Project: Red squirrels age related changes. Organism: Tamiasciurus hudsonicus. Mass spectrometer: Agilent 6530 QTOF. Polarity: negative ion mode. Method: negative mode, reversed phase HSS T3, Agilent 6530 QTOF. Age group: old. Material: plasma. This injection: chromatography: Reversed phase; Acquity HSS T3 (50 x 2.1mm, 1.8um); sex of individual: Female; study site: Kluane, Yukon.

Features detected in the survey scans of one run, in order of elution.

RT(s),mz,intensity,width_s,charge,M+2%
1702,796.590,2.0e3,8,1,-
1704,863.565,1.6e3,85,-,-
1706,657.523,2.3e3,7,1,-
1706,780.581,1.9e3,9,1,-
1707,102.944,2.8e3,6,-,-
1707,230.873,1.5e3,13,-,-
1708,769.566,1.6e3,8,-,-
1710,102.934,3.0e3,6,-,-
1710,102.953,2.3e3,6,-,-
1714,911.551,2.1e3,49,-,-
1718,164.923,1.7e3,6,-,-
1721,102.945,2.9e3,9,-,-
1726,164.921,1.8e3,6,-,-
1727,102.934,2.9e3,7,1,-
1727,102.953,2.3e3,7,-,-
1731,742.539,3.2e3,46,1,-
1732,142.931,1.5e3,4,-,-
1736,102.954,2.3e3,8,-,-
1738,230.872,1.5e3,29,-,-
1740,102.933,2.8e3,8,-,-
1741,738.508,2.0e3,40,-,-
1747,164.922,1.9e3,23,-,-
1749,102.944,3.1e3,13,-,-
1753,768.579,2.3e3,9,1,-
1754,672.606,2.0e3,9,1,-
1755,230.873,1.5e3,26,-,-
1756,132.873,1.6e3,4,-,-
1759,101.024,2.8e3,6,-,-
1759,164.924,2.0e3,4,-,-
1763,226.978,1.9e3,36,-,-
1766,102.944,2.6e3,4,-,-
1773,226.979,1.5e3,11,-,-
1773,778.587,2.4e3,10,-,-
1780,135.897,1.7e3,73,-,-
1781,102.942,3.1e3,3,-,-
1786,102.954,2.8e3,13,-,-
1788,101.024,2.7e3,3,-,-
1789,863.560,2.1e3,49,-,-
1790,102.934,2.9e3,13,-,-
